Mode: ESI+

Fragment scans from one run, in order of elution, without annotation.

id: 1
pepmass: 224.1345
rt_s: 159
masses: [77.043, 79.058, 80.059, 81.034, 85.035, 88.951, 90.946, 91.054, 93.069, 93.095, 95.048, 108.046, 119.051, 121.065, 121.091, 122.062, 122.072, 136.047, 138.053, 153.966, 154.964, 163.038, 165.055, 168.919, 177.067, 208.157, 222.078, 222.140]
heights: [7, 8, 9, 16, 8, 9, 8, 69, 83, 9, 18, 10, 15, 44, 9, 10, 7, 7, 8, 8, 9, 10, 100, 9, 8, 7, 36, 8]

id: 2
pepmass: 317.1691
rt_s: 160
masses: [86.061, 92.050, 103.054, 104.052, 115.031, 117.074, 125.135, 129.063, 130.062, 143.065, 143.073, 144.082, 154.064, 171.093, 171.137, 172.101, 172.116, 173.109, 177.008, 187.111, 188.119, 189.084, 189.120, 205.068, 215.087, 254.131, 272.141, 272.165]
heights: [10, 29, 11, 9, 10, 11, 11, 17, 26, 20, 16, 28, 13, 100, 11, 89, 38, 44, 10, 21, 35, 18, 10, 10, 9, 12, 14, 13]

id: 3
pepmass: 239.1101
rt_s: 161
masses: [84.045, 93.033, 102.055, 108.044, 109.052, 110.060, 111.045, 111.063, 130.051, 175.088, 176.069, 193.097, 221.091, 222.077, 222.098, 223.080]
heights: [62, 3, 3, 7, 3, 100, 5, 9, 25, 4, 3, 5, 4, 40, 3, 8]

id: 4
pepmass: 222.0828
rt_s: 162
masses: [77.039, 84.048, 89.937, 90.047, 91.057, 92.056, 93.072, 94.074, 95.046, 106.042, 108.044, 108.961, 110.060, 121.068, 121.083, 133.099, 148.014, 150.012, 151.002, 154.959, 160.973, 161.062, 164.064, 165.032, 165.062, 165.079, 175.094, 196.009]
heights: [20, 22, 18, 18, 61, 24, 51, 22, 28, 18, 100, 21, 45, 22, 41, 18, 20, 21, 22, 32, 20, 22, 22, 28, 66, 35, 22, 24]

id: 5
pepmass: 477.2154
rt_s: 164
masses: [84.045, 110.060, 111.061, 130.051, 222.078, 222.115, 239.103, 239.137, 240.108, 240.123, 240.134, 257.063]
heights: [10, 52, 6, 18, 25, 2, 100, 4, 11, 4, 2, 2]

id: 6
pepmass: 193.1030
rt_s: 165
masses: [81.034, 84.040, 89.040, 107.051, 110.060, 114.056, 118.946, 125.000, 133.062, 133.076, 135.044, 136.045, 137.128, 164.983, 174.955, 177.071, 179.994, 190.959]
heights: [8, 9, 25, 98, 12, 11, 6, 13, 8, 9, 100, 19, 6, 7, 13, 7, 9, 10]

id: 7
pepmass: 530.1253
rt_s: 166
masses: [175.088, 179.120, 204.087, 207.079, 228.058, 239.097, 240.014, 268.013, 280.975, 316.125, 333.116, 345.057, 357.902, 374.843, 401.062, 404.060, 414.933, 418.007, 429.119, 440.107, 441.125, 442.818, 461.091, 466.811, 486.123, 487.127, 492.473, 512.169]
heights: [23, 26, 23, 31, 27, 44, 43, 28, 25, 24, 29, 30, 23, 26, 45, 26, 24, 34, 23, 38, 26, 24, 50, 27, 100, 25, 26, 26]

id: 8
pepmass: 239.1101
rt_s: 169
masses: [84.045, 85.047, 93.036, 102.057, 106.977, 108.045, 108.058, 110.060, 111.067, 130.049, 131.052, 133.053, 136.957, 138.090, 142.983, 153.076, 153.956, 175.085, 175.102, 176.068, 176.143, 195.104, 221.095, 222.073, 222.093, 222.117, 223.078, 223.090]
heights: [52, 5, 4, 3, 3, 6, 4, 100, 4, 26, 7, 2, 5, 3, 3, 2, 7, 8, 4, 2, 3, 3, 5, 40, 9, 3, 7, 5]

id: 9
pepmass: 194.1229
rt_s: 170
masses: [71.021, 85.084, 105.069, 107.049, 109.087, 116.082, 119.060, 120.977, 121.100, 132.993, 135.043, 135.074, 135.092, 136.044, 138.067, 138.152, 150.078, 153.962, 165.032, 187.981, 194.119]
heights: [3, 14, 14, 14, 14, 14, 11, 12, 13, 9, 100, 9, 12, 19, 10, 4, 16, 13, 13, 8, 21]

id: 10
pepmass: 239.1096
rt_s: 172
masses: [80.945, 84.044, 84.054, 105.072, 107.950, 108.042, 110.060, 111.040, 113.095, 114.949, 119.967, 130.048, 135.944, 136.952, 153.960, 154.936, 158.963, 165.099, 168.991, 176.969, 176.985, 197.921, 205.013, 205.088, 222.077, 222.101, 230.864, 237.154]
heights: [21, 8, 13, 12, 18, 14, 100, 8, 11, 13, 16, 57, 18, 12, 13, 9, 16, 16, 16, 8, 15, 10, 15, 10, 59, 16, 8, 14]

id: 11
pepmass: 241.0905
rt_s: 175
masses: [84.045, 92.901, 99.050, 110.069, 117.935, 122.945, 123.007, 130.049, 144.959, 154.093, 156.998, 157.973, 159.970, 160.973, 166.086, 172.986, 174.971, 176.080, 176.985, 177.950, 197.196, 203.973, 214.018, 219.875, 224.092, 227.963, 239.100, 241.093]
heights: [100, 15, 18, 16, 12, 14, 17, 41, 16, 16, 53, 14, 34, 20, 14, 18, 21, 16, 12, 17, 16, 13, 18, 15, 16, 26, 15, 28]

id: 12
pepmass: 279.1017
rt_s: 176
masses: [107.071, 108.958, 123.053, 125.968, 132.995, 135.942, 136.952, 137.063, 149.024, 150.022, 151.961, 153.956, 153.968, 154.080, 158.976, 162.969, 163.978, 171.031, 176.984, 178.998, 194.997, 196.006, 197.006, 202.998, 205.012, 219.050, 219.060, 262.109]
heights: [6, 9, 7, 9, 13, 19, 39, 6, 90, 19, 9, 26, 8, 7, 8, 10, 9, 19, 100, 26, 11, 10, 17, 8, 13, 16, 11, 10]

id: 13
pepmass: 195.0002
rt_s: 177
masses: [104.918, 107.051, 109.033, 120.963, 125.000, 132.993, 135.047, 135.067, 135.949, 138.063, 138.072, 140.960, 141.147, 141.910, 148.079, 154.053, 162.991, 168.031, 176.070, 186.931, 190.961]
heights: [6, 100, 19, 20, 15, 21, 91, 17, 15, 24, 17, 22, 5, 7, 14, 25, 14, 5, 22, 23, 15]

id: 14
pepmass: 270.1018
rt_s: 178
masses: [84.044, 92.048, 95.091, 98.956, 116.966, 121.076, 121.100, 123.070, 142.054, 143.058, 145.000, 148.061, 156.085, 181.065, 185.913, 189.005, 192.918, 201.923, 203.969, 209.137, 211.187, 216.900, 225.049, 228.095, 228.954, 232.911, 251.128, 262.094]
heights: [64, 73, 68, 61, 68, 100, 66, 59, 68, 89, 73, 73, 61, 73, 89, 66, 75, 66, 64, 91, 75, 68, 75, 79, 75, 68, 79, 66]

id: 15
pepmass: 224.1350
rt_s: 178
masses: [77.039, 79.053, 84.964, 89.100, 91.045, 91.053, 93.067, 95.046, 95.055, 97.075, 102.046, 103.054, 104.048, 111.056, 116.066, 117.958, 121.027, 121.064, 134.976, 135.046, 137.040, 151.075, 164.851, 165.034, 165.053, 165.065, 166.061, 196.056]
heights: [16, 12, 9, 9, 22, 65, 47, 10, 8, 10, 10, 11, 10, 12, 12, 9, 8, 100, 9, 10, 12, 9, 8, 9, 73, 42, 18, 9]

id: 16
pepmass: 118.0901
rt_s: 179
masses: [73.010, 99.039, 118.087]
heights: [2, 12, 100]

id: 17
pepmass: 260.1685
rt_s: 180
masses: [84.043, 84.959, 96.044, 114.092, 114.115, 129.072, 130.053, 131.120, 132.121, 138.091, 138.099, 139.119, 145.966, 148.063, 148.990, 155.118, 159.973, 159.988, 176.982, 179.120, 194.992, 197.127, 198.128, 198.135, 206.996, 242.149, 243.137, 244.145]
heights: [60, 6, 12, 100, 7, 9, 6, 41, 20, 19, 13, 5, 8, 12, 12, 16, 7, 5, 16, 7, 7, 74, 9, 7, 9, 7, 29, 9]

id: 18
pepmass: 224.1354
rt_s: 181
masses: [79.059, 91.053, 93.070, 94.082, 102.046, 103.054, 112.086, 119.051, 119.063, 120.056, 121.065, 125.004, 132.070, 133.105, 144.114, 149.020, 155.970, 164.040, 165.055, 166.880, 167.060, 171.024, 177.003, 186.032, 186.107, 200.950, 206.075, 221.939]
heights: [7, 42, 50, 10, 11, 8, 8, 16, 10, 8, 46, 15, 8, 11, 9, 8, 5, 8, 100, 5, 11, 9, 15, 8, 7, 9, 8, 6]

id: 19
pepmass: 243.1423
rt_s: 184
masses: [111.043, 116.978, 117.932, 119.067, 130.943, 141.960, 152.080, 153.139, 159.974, 162.008, 163.040, 165.044, 171.029, 173.990, 182.078, 183.112, 184.085, 185.982, 188.923, 190.980, 190.997, 200.081, 201.121, 205.954, 208.115, 221.032, 241.147, 241.155]
heights: [20, 17, 11, 14, 13, 16, 15, 17, 16, 18, 12, 17, 17, 16, 12, 19, 18, 16, 17, 21, 18, 13, 12, 14, 15, 15, 100, 74]

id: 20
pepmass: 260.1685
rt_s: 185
masses: [84.044, 96.043, 110.096, 114.091, 130.050, 131.118, 132.118, 137.110, 138.091, 139.099, 141.958, 153.956, 155.117, 155.126, 159.970, 176.983, 177.953, 179.021, 184.097, 185.984, 186.984, 194.994, 196.146, 197.128, 198.129, 242.152, 243.134, 244.137]
heights: [28, 15, 8, 85, 7, 86, 7, 7, 32, 6, 8, 5, 18, 13, 5, 14, 6, 5, 10, 7, 5, 8, 6, 100, 11, 15, 60, 12]

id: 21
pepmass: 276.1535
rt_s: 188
masses: [118.944, 129.025, 134.975, 136.952, 143.089, 144.065, 148.987, 149.022, 151.957, 153.954, 162.999, 174.987, 176.985, 177.005, 177.988, 190.996, 194.996, 195.012, 197.018, 200.003, 203.001, 203.058, 219.011, 219.055, 230.143, 236.032, 249.136, 274.099]
heights: [11, 8, 13, 17, 8, 12, 15, 31, 8, 26, 8, 11, 100, 24, 14, 12, 43, 8, 11, 11, 50, 8, 9, 18, 8, 13, 8, 9]

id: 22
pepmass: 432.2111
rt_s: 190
masses: [84.042, 104.049, 104.059, 121.076, 122.080, 137.071, 186.102, 187.089, 232.108, 233.092, 233.111, 250.118, 250.187, 251.122, 266.116, 267.114, 430.182]
heights: [3, 6, 3, 51, 4, 5, 6, 8, 28, 9, 5, 100, 2, 17, 10, 2, 9]

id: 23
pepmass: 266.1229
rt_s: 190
masses: [84.044, 85.043, 92.049, 92.062, 93.053, 109.074, 109.083, 119.060, 120.044, 121.050, 129.064, 130.048, 130.066, 131.052, 131.062, 132.067, 137.072, 147.092, 148.099, 175.087, 175.099, 176.090, 186.089, 203.079, 203.108, 204.082, 221.097, 248.102]
heights: [61, 7, 71, 10, 12, 7, 7, 12, 57, 26, 9, 26, 15, 9, 13, 10, 100, 26, 8, 93, 19, 21, 11, 45, 8, 7, 10, 22]

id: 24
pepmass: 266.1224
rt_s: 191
masses: [84.044, 85.049, 92.049, 93.053, 109.076, 120.045, 121.054, 129.066, 130.050, 130.067, 131.050, 131.061, 132.072, 137.071, 138.073, 147.049, 147.093, 157.076, 174.095, 175.088, 176.091, 203.082, 203.102, 204.083, 221.094, 248.101, 249.088, 249.102]
heights: [59, 5, 68, 10, 8, 54, 24, 8, 52, 14, 7, 15, 5, 100, 5, 4, 24, 4, 4, 98, 13, 50, 5, 8, 7, 21, 13, 4]

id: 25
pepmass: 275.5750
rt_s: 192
masses: [84.046, 86.094, 112.039, 116.981, 118.943, 131.032, 131.970, 132.993, 135.953, 136.956, 149.991, 156.014, 165.983, 174.988, 175.004, 176.985, 183.075, 188.926, 191.005, 194.996, 197.022, 203.001, 203.995, 219.032, 221.014, 222.939, 230.138, 265.024]
heights: [10, 7, 11, 7, 6, 6, 6, 31, 6, 10, 6, 6, 7, 15, 11, 100, 6, 12, 6, 28, 12, 37, 6, 6, 8, 6, 27, 6]

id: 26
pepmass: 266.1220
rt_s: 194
masses: [84.044, 92.049, 93.056, 102.053, 109.075, 120.043, 121.052, 122.057, 129.066, 130.051, 130.066, 131.057, 132.067, 137.071, 138.074, 147.091, 157.076, 175.087, 176.089, 176.099, 186.054, 202.098, 203.082, 204.083, 221.095, 248.104, 249.087, 249.109]
heights: [50, 41, 9, 4, 8, 27, 20, 3, 3, 36, 11, 7, 6, 100, 10, 19, 4, 65, 8, 4, 4, 4, 42, 4, 4, 12, 11, 5]

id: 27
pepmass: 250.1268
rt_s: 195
masses: [84.059, 92.050, 104.049, 106.075, 118.061, 120.049, 121.086, 129.062, 130.051, 131.083, 132.902, 144.078, 154.089, 159.052, 159.089, 164.987, 175.082, 175.092, 175.147, 195.072, 198.087, 203.078, 231.083, 232.066, 232.147, 232.159, 233.113, 234.094]
heights: [20, 100, 18, 15, 19, 16, 15, 32, 35, 24, 16, 17, 16, 19, 18, 17, 39, 34, 16, 16, 22, 58, 32, 18, 17, 18, 31, 31]

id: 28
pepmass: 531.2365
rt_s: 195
masses: [84.045, 92.050, 109.075, 121.052, 130.050, 130.064, 137.071, 175.086, 203.082, 248.102, 249.088, 266.113, 266.161, 267.116]
heights: [4, 3, 2, 3, 5, 2, 21, 13, 11, 6, 6, 100, 2, 16]

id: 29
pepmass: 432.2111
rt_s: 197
masses: [84.045, 104.050, 106.068, 121.075, 122.081, 130.049, 186.105, 187.087, 232.109, 233.092, 233.105, 250.118, 251.124, 251.138, 266.108, 430.181]
heights: [5, 4, 2, 51, 5, 4, 7, 8, 33, 10, 6, 100, 19, 3, 5, 2]

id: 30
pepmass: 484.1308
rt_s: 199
masses: [84.045, 120.044, 128.017, 130.051, 137.075, 138.042, 148.076, 164.066, 165.995, 175.100, 203.087, 214.987, 220.032, 227.889, 229.100, 249.092, 261.029, 266.104, 290.938, 291.999, 321.836, 324.950, 331.161, 338.035, 366.034, 393.972, 396.151, 422.054]
heights: [46, 24, 20, 29, 100, 24, 26, 24, 19, 22, 24, 36, 19, 20, 22, 21, 23, 35, 23, 21, 19, 23, 19, 47, 22, 22, 27, 22]

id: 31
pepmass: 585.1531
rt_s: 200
masses: [93.062, 130.046, 136.078, 151.987, 160.007, 173.004, 175.985, 184.069, 191.988, 192.030, 193.986, 208.005, 229.006, 245.014, 266.110, 275.044, 284.026, 284.060, 289.894, 332.053, 336.055, 338.054, 416.069, 419.787, 420.084, 449.069, 566.128, 567.136]
heights: [27, 31, 27, 29, 29, 83, 29, 27, 30, 28, 51, 28, 35, 28, 100, 35, 45, 31, 30, 33, 37, 50, 31, 30, 69, 100, 36, 56]

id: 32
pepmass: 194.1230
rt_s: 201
masses: [77.035, 81.033, 107.047, 108.055, 109.049, 109.057, 110.073, 123.074, 131.064, 134.998, 135.046, 135.060, 136.965, 138.067, 192.141]
heights: [23, 14, 41, 8, 11, 8, 9, 5, 7, 8, 100, 13, 3, 38, 13]

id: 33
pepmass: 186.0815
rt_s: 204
masses: [81.960, 84.044, 102.956, 112.075, 112.857, 114.084, 115.962, 116.950, 116.963, 116.978, 118.966, 124.072, 128.063, 134.950, 134.960, 137.049, 140.073, 140.853, 141.950, 148.960, 150.029, 158.125, 159.968, 161.817, 162.010, 165.828, 184.145]
heights: [11, 23, 18, 100, 7, 12, 18, 17, 14, 22, 12, 15, 14, 17, 18, 16, 90, 10, 7, 14, 8, 16, 20, 4, 16, 4, 19]

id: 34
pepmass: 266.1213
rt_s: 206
masses: [80.047, 84.044, 92.052, 93.056, 94.064, 95.011, 106.066, 109.033, 110.061, 120.044, 121.051, 122.059, 129.066, 130.051, 130.065, 133.966, 136.058, 137.071, 137.102, 147.094, 175.087, 199.058, 203.080, 204.082, 207.125, 248.100, 248.110, 249.090]
heights: [5, 79, 61, 14, 8, 5, 8, 5, 7, 61, 17, 7, 8, 15, 27, 7, 6, 100, 8, 18, 99, 5, 49, 8, 5, 7, 9, 20]

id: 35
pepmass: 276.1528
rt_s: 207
masses: [90.947, 121.031, 130.996, 132.991, 134.963, 148.991, 153.959, 153.973, 154.964, 158.983, 162.983, 173.048, 176.985, 177.000, 177.980, 178.997, 194.995, 195.992, 196.005, 199.999, 201.003, 202.994, 212.132, 219.028, 219.055, 223.028, 230.138, 236.036]
heights: [7, 5, 5, 7, 5, 21, 14, 6, 6, 6, 6, 5, 100, 22, 9, 10, 34, 6, 6, 5, 6, 11, 5, 10, 10, 9, 13, 9]

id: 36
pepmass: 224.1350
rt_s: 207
masses: [79.057, 89.040, 90.960, 91.055, 92.048, 93.070, 102.042, 103.062, 119.053, 120.054, 121.065, 121.079, 121.096, 125.007, 152.985, 164.896, 165.055, 165.069, 165.085, 165.106, 165.133, 166.017, 166.060, 166.135, 167.057, 187.969, 202.106, 202.960]
heights: [8, 8, 2, 52, 2, 81, 8, 8, 10, 10, 56, 10, 4, 10, 10, 5, 100, 19, 11, 9, 11, 3, 10, 3, 9, 6, 2, 4]

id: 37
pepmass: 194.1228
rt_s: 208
masses: [93.067, 98.864, 107.007, 107.050, 107.064, 122.036, 132.956, 132.995, 135.044, 136.047, 137.036, 137.821, 138.065, 157.022, 160.048, 165.028]
heights: [9, 4, 15, 28, 14, 17, 7, 11, 100, 13, 15, 5, 29, 10, 20, 14]

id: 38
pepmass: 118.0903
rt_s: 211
masses: [91.057, 105.039, 118.086]
heights: [12, 20, 100]

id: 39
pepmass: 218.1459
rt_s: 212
masses: [84.961, 85.026, 90.950, 116.981, 118.943, 120.958, 125.959, 130.980, 132.997, 134.000, 135.945, 136.955, 144.118, 148.991, 149.990, 153.956, 154.963, 159.970, 159.992, 162.973, 176.986, 177.012, 178.991, 181.946, 195.037, 201.069, 206.073, 218.149]
heights: [13, 80, 26, 11, 11, 11, 20, 33, 36, 16, 40, 58, 13, 75, 19, 21, 11, 35, 20, 21, 100, 13, 11, 12, 16, 11, 13, 22]

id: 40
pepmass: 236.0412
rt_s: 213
masses: [86.955, 106.944, 106.969, 106.987, 125.002, 135.969, 142.977, 147.066, 148.997, 152.996, 153.956, 158.980, 163.980, 167.973, 176.988, 177.177, 178.060, 178.997, 190.952, 193.028, 193.044, 194.028, 194.990, 195.010, 199.998, 217.130, 219.034, 221.103]
heights: [18, 21, 20, 26, 76, 20, 18, 20, 23, 17, 19, 23, 26, 21, 100, 26, 22, 19, 24, 39, 24, 31, 60, 22, 21, 18, 22, 24]

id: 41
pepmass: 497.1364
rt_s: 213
masses: [128.027, 152.053, 153.042, 180.057, 189.066, 193.991, 196.063, 204.216, 241.140, 242.066, 244.071, 261.106, 280.111, 301.008, 305.099, 307.117, 323.108, 357.841, 369.094, 412.859, 415.105, 416.114, 433.108, 440.170, 443.008, 451.122, 453.196, 479.118]
heights: [27, 35, 30, 27, 31, 30, 31, 29, 32, 47, 27, 29, 29, 29, 100, 50, 36, 27, 37, 29, 53, 81, 93, 28, 34, 30, 28, 89]

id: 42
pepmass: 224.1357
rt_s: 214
masses: [79.058, 91.055, 92.060, 93.067, 97.105, 106.053, 106.066, 107.047, 116.966, 119.058, 121.063, 122.038, 122.065, 135.108, 135.967, 148.992, 149.029, 152.995, 163.030, 164.046, 165.020, 165.053, 166.056, 167.006, 170.083, 181.948, 187.966, 202.921]
heights: [12, 95, 8, 30, 7, 7, 10, 11, 9, 7, 82, 7, 10, 10, 9, 10, 10, 8, 8, 9, 7, 100, 24, 7, 11, 8, 9, 12]

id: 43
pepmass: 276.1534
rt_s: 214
masses: [128.983, 132.993, 133.022, 135.946, 136.952, 146.999, 149.027, 149.065, 153.958, 158.975, 159.147, 176.983, 177.986, 179.009, 184.058, 190.991, 194.996, 199.997, 202.998, 203.005, 204.921, 212.123, 219.037, 220.037, 221.012, 236.042, 248.146, 258.128]
heights: [5, 6, 5, 7, 10, 13, 5, 6, 12, 13, 5, 100, 11, 11, 6, 9, 41, 13, 30, 23, 5, 5, 11, 9, 11, 12, 5, 7]

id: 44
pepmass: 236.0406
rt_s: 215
masses: [79.002, 106.993, 108.977, 118.086, 118.976, 125.003, 129.973, 134.974, 135.972, 135.985, 139.017, 144.100, 148.014, 151.974, 153.954, 159.970, 161.986, 163.005, 164.117, 167.042, 174.989, 175.014, 175.084, 176.003, 176.984, 193.029, 194.992, 195.998]
heights: [16, 25, 16, 16, 27, 100, 15, 28, 28, 15, 33, 16, 15, 15, 28, 14, 22, 14, 15, 21, 20, 36, 17, 17, 90, 43, 25, 16]

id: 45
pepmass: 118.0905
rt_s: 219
masses: [86.391, 92.051, 92.643, 105.153, 106.941, 114.440, 116.548]
heights: [11, 11, 13, 15, 53, 24, 100]

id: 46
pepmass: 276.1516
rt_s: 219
masses: [100.962, 118.946, 125.978, 132.995, 136.952, 148.989, 149.018, 149.026, 151.007, 153.956, 153.980, 154.964, 163.997, 172.019, 176.984, 177.022, 178.999, 189.993, 194.994, 201.042, 203.000, 206.999, 219.030, 219.055, 229.935, 231.143, 233.105, 236.030]
heights: [7, 9, 8, 24, 26, 23, 9, 7, 7, 10, 10, 10, 7, 7, 100, 14, 24, 7, 33, 14, 63, 7, 21, 16, 7, 7, 8, 21]

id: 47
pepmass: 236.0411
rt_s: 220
masses: [73.970, 84.076, 91.042, 106.992, 125.001, 132.056, 132.997, 135.960, 135.970, 136.950, 150.968, 152.997, 153.981, 154.995, 159.995, 161.062, 163.981, 167.050, 175.011, 175.036, 176.983, 178.019, 179.003, 179.019, 184.110, 193.031, 193.067, 194.996]
heights: [17, 17, 17, 44, 100, 16, 16, 16, 26, 49, 17, 41, 15, 16, 14, 15, 23, 16, 24, 16, 37, 15, 14, 18, 15, 45, 15, 69]

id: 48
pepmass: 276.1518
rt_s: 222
masses: [88.955, 94.086, 114.052, 118.943, 122.978, 132.991, 136.952, 148.991, 149.021, 151.960, 153.957, 156.018, 158.994, 167.020, 175.001, 176.000, 176.982, 177.014, 177.025, 177.989, 190.012, 191.030, 194.994, 195.009, 203.000, 230.113, 235.165, 236.031]
heights: [6, 6, 6, 11, 6, 10, 9, 13, 23, 10, 16, 10, 5, 6, 7, 12, 100, 7, 12, 10, 6, 5, 40, 18, 38, 6, 10, 16]

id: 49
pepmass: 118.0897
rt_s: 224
masses: [72.884, 96.034, 118.088]
heights: [4, 24, 100]

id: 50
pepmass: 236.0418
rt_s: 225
masses: [103.062, 106.990, 108.977, 118.083, 118.940, 125.000, 125.010, 125.079, 134.976, 136.953, 145.975, 147.053, 149.961, 151.976, 152.995, 153.960, 156.066, 165.130, 170.009, 174.979, 175.021, 176.985, 193.024, 194.956, 194.994, 195.007, 200.000, 208.102]
heights: [21, 19, 18, 19, 19, 99, 68, 18, 22, 40, 18, 19, 22, 19, 47, 21, 21, 21, 19, 27, 58, 100, 69, 19, 35, 19, 34, 24]

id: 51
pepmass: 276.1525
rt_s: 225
masses: [84.089, 118.942, 132.999, 135.945, 136.954, 138.968, 144.957, 144.976, 147.042, 148.990, 149.025, 149.039, 153.955, 158.969, 160.972, 169.001, 171.035, 176.987, 177.986, 194.994, 195.995, 200.004, 203.000, 203.054, 219.035, 219.057, 221.003, 236.035]
heights: [5, 6, 9, 10, 9, 5, 4, 4, 7, 9, 11, 8, 36, 16, 5, 5, 5, 100, 8, 28, 7, 8, 8, 5, 9, 7, 7, 15]
